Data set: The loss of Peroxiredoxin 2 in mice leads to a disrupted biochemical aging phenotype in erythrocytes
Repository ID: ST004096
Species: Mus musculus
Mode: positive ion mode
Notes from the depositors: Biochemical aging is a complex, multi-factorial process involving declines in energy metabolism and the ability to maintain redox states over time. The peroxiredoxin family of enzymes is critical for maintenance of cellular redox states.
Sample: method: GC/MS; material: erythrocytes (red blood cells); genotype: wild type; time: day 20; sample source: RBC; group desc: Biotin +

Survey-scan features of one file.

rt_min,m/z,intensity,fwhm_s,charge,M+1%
3.18,65.1,1.8e5,1,-,-
3.18,51.2,1.5e5,1,-,-
3.18,95.0,1.3e5,2,-,-
3.18,136.6,1.2e5,2,-,-
3.18,105.1,1.1e5,1,-,-
3.18,103.1,1.1e5,1,-,-
3.18,92.0,1.0e5,1,-,-
3.18,180.2,6.8e4,1,-,-
3.18,62.0,6.7e4,2,-,-
3.18,125.0,6.5e4,1,-,-
3.18,138.1,6.5e4,1,-,-
3.18,221.0,6.5e4,2,-,-
3.18,143.8,6.5e4,3,-,-
3.18,242.3,1.7e5,1,-,-
3.19,206.0,9.3e4,1,-,-
3.19,186.2,9.1e4,4,-,-
3.21,281.3,1.8e5,1,-,-
3.22,145.9,1.3e5,2,-,-
3.22,119.4,9.4e4,4,-,-
3.22,131.0,1.4e5,2,-,-
3.22,283.1,6.1e4,4,-,-
3.23,209.1,1.5e5,1,-,-
3.24,206.3,1.3e5,4,-,-
3.24,145.3,7.8e4,4,-,-
3.25,96.1,1.6e5,1,-,-
3.27,186.8,9.1e4,5,-,-
3.27,280.4,6.7e4,1,-,-
3.27,119.7,1.2e5,2,-,-
3.27,87.0,6.0e4,2,-,-
3.27,150.1,1.3e5,1,-,-
3.27,175.1,6.3e4,2,-,-
3.27,67.1,6.1e4,2,-,-
3.28,151.0,7.2e4,2,-,-
3.28,83.4,6.2e4,2,-,-
3.28,117.1,2.3e5,1,-,-
3.28,158.1,1.5e5,1,-,-
3.29,143.2,1.2e5,2,-,-
3.29,170.3,9.9e4,1,-,-
3.29,68.3,1.4e5,2,-,-
3.29,114.0,9.2e4,1,-,-
3.29,103.0,8.2e4,2,-,-
3.30,88.1,1.6e5,2,-,-
3.30,54.2,8.5e4,2,-,-
3.30,61.1,6.3e4,3,-,-
3.30,196.2,7.2e4,2,-,-
3.30,204.1,2.1e5,1,-,-
3.30,283.2,7.5e4,2,-,-
3.31,133.0,1.9e5,2,-,-
3.31,90.1,8.3e4,2,-,-
3.31,206.2,2.8e5,1,-,-
3.31,116.1,1.3e5,3,-,-
3.31,119.0,1.2e5,1,-,-
3.31,149.1,1.1e5,2,-,-
3.31,115.1,1.0e5,3,-,-
3.31,50.4,8.7e4,2,-,-
3.31,132.1,6.9e4,2,-,-
3.32,209.1,2.3e5,2,1,25
3.32,194.2,1.2e5,1,-,-
3.32,119.5,7.1e4,2,-,-
3.32,205.1,6.5e4,2,-,-
3.34,170.3,6.2e4,2,-,-
3.35,99.0,2.0e5,1,-,-
3.35,104.1,1.2e5,2,-,-
3.35,55.7,7.3e4,2,-,-
3.35,78.9,6.4e4,4,-,-
3.36,96.2,6.7e4,2,-,-
3.37,187.3,2.0e5,2,-,-
3.37,202.5,1.4e5,2,-,-
3.37,51.6,1.2e5,1,-,-
3.37,65.2,8.6e4,2,-,-
3.37,133.1,2.5e5,1,-,-
3.37,113.3,1.6e5,1,-,-
3.37,52.2,1.5e5,2,-,-
3.37,67.1,1.4e5,1,-,-
3.37,112.5,1.2e5,1,-,-
3.37,119.0,7.1e4,2,-,-
3.39,51.0,6.4e4,2,-,-
3.39,95.7,7.7e4,2,-,-
3.39,170.3,6.7e4,2,-,-
3.40,85.4,1.8e5,1,-,-
3.40,85.0,1.9e5,2,-,-
3.40,67.4,1.8e5,2,-,-
3.40,129.2,1.4e5,1,-,-
3.40,53.1,1.1e5,2,-,-
3.40,98.1,9.5e4,1,-,-
3.40,96.2,7.0e4,1,-,-
3.40,257.2,5.9e4,2,-,-
3.41,99.2,1.9e5,1,-,-
3.41,114.1,1.6e5,2,-,-
3.41,141.1,1.3e5,1,-,-
3.41,88.1,1.1e5,2,-,-
3.41,63.8,8.9e4,2,-,-
3.41,62.2,7.5e4,2,-,-
3.41,280.5,6.6e4,2,-,-
3.41,89.2,6.6e4,2,-,-
3.41,79.0,6.1e4,3,-,-
3.41,67.0,1.1e5,3,-,-
3.41,113.3,7.1e4,1,-,-
3.41,119.0,6.5e4,2,-,-
3.42,63.4,8.7e4,1,-,-
3.42,265.0,6.5e4,2,-,-
3.43,267.2,1.2e5,1,-,-
3.44,98.2,7.1e4,1,-,-
3.44,128.2,1.9e5,1,-,-
3.44,127.3,7.4e4,2,-,-
3.44,156.3,6.2e4,2,-,-
3.44,283.1,8.3e4,3,-,-
3.44,194.1,7.5e4,4,1,19
3.45,242.1,6.6e4,2,-,-
3.46,68.6,1.1e5,2,-,-
3.48,205.0,7.4e4,2,-,-
3.48,242.2,8.6e4,1,-,-
3.49,98.0,2.3e5,1,-,-
3.49,96.1,9.7e4,3,-,-
3.49,80.8,8.9e4,1,-,-
3.49,160.2,8.5e4,1,-,-
3.49,178.0,7.5e4,1,-,-
3.49,83.1,6.4e4,3,-,-
3.49,170.0,2.4e5,2,-,-
3.49,128.2,2.2e5,2,-,-
3.49,103.0,1.7e5,1,-,-
3.49,133.1,1.3e5,2,-,-
3.49,97.0,1.1e5,2,-,-
3.49,89.0,7.6e4,1,-,-
3.49,187.2,7.3e4,4,-,-
3.50,79.8,1.9e5,1,-,-
3.50,128.7,1.5e5,2,-,-
3.50,169.4,6.8e4,2,-,-
3.50,142.1,6.2e4,2,-,-
3.50,205.8,7.7e4,3,-,-
3.51,52.0,6.4e4,2,-,-
3.51,52.2,1.2e5,2,-,-
3.51,53.1,1.6e5,2,-,-
3.51,111.1,8.0e4,2,-,-
3.52,178.3,1.4e5,2,-,-
3.52,265.1,6.1e4,3,-,-
3.53,178.1,2.1e5,1,-,-
3.53,162.1,1.8e5,1,-,-
3.53,151.1,1.4e5,1,-,-
3.53,119.8,1.1e5,3,-,-
3.54,64.9,9.0e4,1,-,-
3.54,64.1,2.7e5,2,-,-
3.54,170.0,1.8e5,3,-,-
3.54,186.2,1.5e5,1,-,-
3.54,190.2,1.3e5,1,-,-
3.54,63.0,1.1e5,2,-,-
3.54,168.7,8.2e4,1,-,-
3.55,205.4,6.0e4,4,-,-
3.55,154.7,1.9e5,2,-,-
3.55,83.1,1.6e5,1,-,-
3.55,67.0,1.3e5,1,-,-
3.55,131.1,1.3e5,2,-,-
3.55,154.1,8.4e4,2,-,-
3.56,140.2,2.7e5,1,-,-
3.56,129.1,2.6e5,1,-,-
3.56,112.2,1.9e5,2,-,-
3.56,53.1,1.8e5,1,-,-
3.56,126.0,1.7e5,1,-,-
3.56,79.1,1.7e5,2,-,-
3.56,82.1,1.6e5,1,-,-
3.56,88.1,1.6e5,1,-,-
3.56,117.1,1.3e5,2,-,-
3.56,65.3,1.3e5,2,-,-
3.56,66.1,1.0e5,3,-,-
3.56,81.1,9.4e4,1,-,-
3.56,139.0,8.3e4,2,-,-
3.56,96.0,1.2e5,2,-,-
3.56,187.0,7.0e4,2,-,-
3.56,187.5,7.8e4,1,-,-
3.56,52.2,7.3e4,2,-,-
3.56,169.6,6.9e4,3,-,-
3.57,194.1,7.5e4,2,-,-
3.57,90.9,7.0e4,2,-,-
3.59,193.2,1.2e5,2,-,-
3.60,280.7,1.4e5,1,-,-
3.60,187.3,7.6e4,2,-,-
3.60,96.2,5.9e4,2,-,-
3.61,242.2,8.0e4,2,-,-
3.61,145.6,6.2e4,2,-,-
3.63,120.1,2.0e5,10,-,-
3.63,190.2,9.3e4,3,-,-
3.63,104.3,7.0e4,2,-,-
3.64,206.5,1.2e5,5,-,-
3.64,83.6,6.1e4,1,-,-
3.64,96.0,8.7e4,2,-,-
3.64,65.9,7.3e4,2,-,-
3.64,242.2,6.6e4,1,-,-
3.64,133.6,6.5e4,2,-,-
3.65,56.1,2.4e5,2,-,-
3.65,71.0,2.3e5,2,-,-
3.65,187.7,1.4e5,2,-,-
3.65,120.3,1.2e5,1,-,-
3.66,70.0,2.6e5,2,-,-
3.66,54.1,1.1e5,1,-,-
3.66,146.6,2.3e5,1,-,-
3.66,85.1,9.5e4,2,-,-
3.66,50.4,6.8e4,1,-,-
3.66,117.1,8.9e4,2,-,-
3.66,144.5,8.8e4,1,-,-
3.66,51.1,7.3e4,5,-,-
3.66,155.9,7.0e4,1,-,-
3.66,114.6,6.5e4,2,-,-
3.67,57.2,2.5e5,2,-,-
3.67,159.1,2.3e5,1,-,-
3.67,100.1,2.2e5,2,-,-
3.67,114.1,1.8e5,2,-,-
3.67,102.1,1.6e5,1,-,-
3.67,128.4,1.2e5,2,-,-
3.67,127.9,1.0e5,2,-,-
3.67,172.3,9.9e4,2,-,-
3.67,101.1,9.0e4,2,-,-
3.67,60.1,8.9e4,1,-,-
3.67,160.1,8.0e4,1,-,-
3.67,142.1,7.9e4,2,-,-
3.67,174.3,6.1e4,1,-,-
3.67,173.1,1.4e5,2,-,-
3.67,157.1,1.2e5,1,-,-
3.67,156.3,7.3e4,1,-,-
3.68,115.6,1.4e5,1,-,-
3.68,66.1,8.8e4,2,-,-
3.69,96.2,7.8e4,1,-,-
3.69,193.1,2.3e5,3,-,-
3.69,280.3,2.0e5,2,-,-
3.69,105.1,1.3e5,2,-,-
3.69,279.7,1.2e5,2,-,-
3.69,250.1,8.6e4,2,-,-
3.69,251.1,7.2e4,1,-,-
3.69,121.1,6.4e4,2,-,-
3.70,208.1,2.0e5,19,-,-
3.70,249.0,1.7e5,1,-,-
3.70,209.2,1.4e5,3,-,-
3.70,194.0,6.8e4,2,-,-
3.71,131.0,2.0e5,2,-,-
3.71,174.0,1.2e5,1,-,-
3.71,95.3,1.0e5,1,-,-
3.71,78.0,8.8e4,2,-,-
3.71,204.1,7.4e4,2,-,-
3.71,146.2,2.5e5,1,-,-
3.71,131.4,2.4e5,1,-,-
3.71,174.3,2.0e5,2,-,-
3.71,117.0,1.8e5,2,-,-
3.71,119.0,1.6e5,1,-,-
3.71,87.1,1.6e5,1,-,-
3.71,94.8,1.5e5,1,-,-
3.71,114.9,1.4e5,2,-,-
3.71,218.2,1.2e5,2,-,-
3.71,145.2,1.2e5,1,-,-
3.71,149.1,1.1e5,2,-,-
3.71,103.0,1.1e5,2,-,-
3.71,85.2,1.1e5,1,-,-
3.71,83.1,9.9e4,1,-,-
3.71,101.1,9.6e4,1,-,-
3.71,170.1,9.3e4,3,-,-
3.71,216.4,8.2e4,1,-,-
3.71,102.1,6.9e4,1,-,-
3.71,81.1,6.6e4,1,-,-
3.71,118.0,6.3e4,4,-,-
3.71,99.2,6.0e4,1,-,-
3.72,117.4,1.2e5,2,-,-
3.72,283.4,6.7e4,1,-,-
3.74,65.9,6.6e4,2,-,-
3.76,50.4,6.4e4,1,-,-
3.76,131.1,5.9e4,3,-,-
3.76,93.0,6.9e4,3,-,-
3.77,102.8,7.6e4,1,-,-
3.77,120.9,6.4e4,2,-,-
3.78,105.0,1.4e5,1,1,12
3.78,96.1,1.1e5,1,-,-
3.78,66.2,5.9e4,5,-,-
3.78,265.1,9.5e4,1,-,-
3.78,283.2,8.2e4,1,-,-
3.78,68.3,7.2e4,3,-,-
3.78,190.2,8.2e4,2,-,-
3.78,145.2,6.8e4,2,-,-
3.78,114.8,6.0e4,1,-,-
3.79,205.7,6.6e4,2,-,-
3.80,55.0,1.1e5,1,-,-
3.81,78.1,1.0e5,2,-,-
3.81,130.8,7.4e4,3,-,-
3.81,85.2,6.6e4,2,-,-
3.82,187.4,7.9e4,2,-,-
3.82,282.2,1.2e5,1,-,-
3.83,146.4,1.6e5,1,-,-
3.83,116.2,9.7e4,1,-,-
3.83,93.0,6.3e4,1,-,-
3.83,143.1,7.9e4,1,-,-
3.83,190.1,6.9e4,3,-,-
3.83,206.4,1.3e5,3,-,-
3.84,190.4,6.1e4,2,-,-
3.84,96.0,1.1e5,5,-,-
3.84,71.2,9.9e4,2,-,-
3.85,151.2,6.9e4,2,-,-
3.85,249.1,6.9e4,2,-,-
3.85,131.2,6.1e4,1,-,-
3.85,142.4,9.1e4,2,-,-
3.85,117.0,8.5e4,2,-,-
3.85,206.0,7.9e4,2,-,-
3.85,143.2,6.6e4,1,-,-
3.85,170.0,1.4e5,1,-,-
3.85,146.3,9.6e4,1,-,-
3.85,92.5,6.0e4,2,-,-
3.86,142.0,8.6e4,2,-,-
3.86,133.2,8.5e4,1,-,-
3.86,208.8,6.7e4,1,-,-
3.87,145.3,6.2e4,2,-,-
3.87,182.9,1.2e5,1,-,-
3.87,169.2,1.1e5,1,-,-
3.88,85.3,2.2e5,1,-,-
3.88,183.3,1.9e5,1,1,19
3.88,126.1,1.7e5,1,1,12
3.88,77.9,1.5e5,2,-,-
3.88,70.1,1.4e5,2,-,-
3.88,55.1,1.1e5,2,-,-
3.88,84.0,9.8e4,2,-,-
3.88,71.1,9.7e4,3,-,-
3.88,114.4,2.2e5,2,-,-
3.88,130.9,1.1e5,1,-,-
3.88,54.2,1.1e5,1,-,-
3.88,68.2,7.1e4,2,-,-
3.88,198.4,7.0e4,2,-,-
3.88,267.1,6.3e4,2,-,-
3.88,52.1,6.1e4,2,-,-
3.89,133.3,6.4e4,2,-,-
3.90,190.5,5.9e4,2,-,-
3.90,68.7,1.3e5,1,-,-
3.90,119.3,1.1e5,2,-,-
3.90,105.1,2.7e5,1,-,-
3.90,118.8,6.4e4,2,-,-
3.90,280.4,6.3e4,2,-,-
3.91,78.7,7.9e4,2,-,-
3.91,106.1,6.8e4,2,-,-
3.92,206.2,9.5e4,3,-,-
3.93,131.0,8.8e4,3,-,-
3.93,133.1,9.9e4,8,-,-
3.94,116.2,9.3e4,2,-,-
3.95,131.3,6.5e4,4,-,-
3.95,156.9,1.5e5,2,-,-
3.95,55.1,8.2e4,2,-,-
3.95,129.0,1.8e5,1,-,-
3.95,146.4,1.4e5,2,-,-
3.96,157.2,1.2e5,1,-,-
3.96,117.0,7.2e4,1,-,-
3.96,206.2,8.2e4,4,-,-
3.96,149.3,6.3e4,1,-,-
3.97,190.1,7.5e4,3,-,-
3.97,119.2,1.0e5,1,-,-
3.98,145.5,7.0e4,2,-,-
3.99,131.0,9.6e4,1,-,-
3.99,190.5,8.4e4,2,-,-
4.01,71.9,2.3e5,4,-,-
4.03,242.1,6.5e4,1,-,-
4.05,120.2,9.0e4,3,-,-
4.05,170.3,8.5e4,1,-,-
4.05,86.0,1.0e5,2,-,-
4.05,248.1,1.3e5,1,-,-
4.05,69.3,9.3e4,2,-,-
4.06,190.5,9.6e4,3,-,-
4.07,83.6,6.2e4,2,-,-
4.07,115.2,1.5e5,1,-,-
4.07,178.2,1.4e5,2,1,14
4.07,172.3,1.1e5,1,-,-
4.07,84.1,1.1e5,2,-,-
4.07,87.1,9.7e4,2,-,-
4.07,206.2,9.5e4,1,-,-
4.07,136.9,9.1e4,1,-,-
4.07,246.2,7.6e4,1,-,-
4.08,173.2,2.8e5,1,-,-
4.08,224.1,2.4e5,1,1,26
4.08,71.1,2.4e5,1,-,-
4.08,132.1,2.2e5,1,-,-
4.08,70.1,2.0e5,2,-,-
4.08,58.1,2.0e5,2,-,-
4.08,316.0,1.7e5,1,-,-
4.08,103.1,1.6e5,1,-,-
4.08,99.0,1.4e5,1,-,-
4.08,130.2,1.3e5,2,-,-
4.08,116.2,1.1e5,2,-,-
4.08,196.1,1.1e5,1,-,-
4.08,63.1,1.1e5,1,-,-
4.08,86.7,1.0e5,2,-,-
4.08,160.0,1.0e5,1,-,-
4.08,260.5,1.0e5,1,-,-
4.08,137.2,1.0e5,1,-,-
4.08,167.3,9.9e4,1,-,-
4.08,57.1,9.7e4,1,-,-
4.08,143.2,9.2e4,2,-,-
4.08,118.0,9.0e4,1,-,-
4.08,159.0,8.1e4,1,-,-
4.08,61.2,8.0e4,1,-,-
4.08,250.2,6.9e4,2,-,-
4.08,105.0,6.9e4,2,-,-
4.08,177.0,6.7e4,1,-,-
4.08,157.2,6.5e4,1,-,-
4.08,128.6,5.9e4,2,-,-
4.08,76.0,2.6e5,2,-,-
4.08,135.1,2.3e5,1,-,-
4.08,205.1,1.7e5,1,-,-
4.08,189.2,1.6e5,2,-,-
4.08,114.7,1.6e5,1,-,-
4.08,144.1,1.4e5,1,-,-
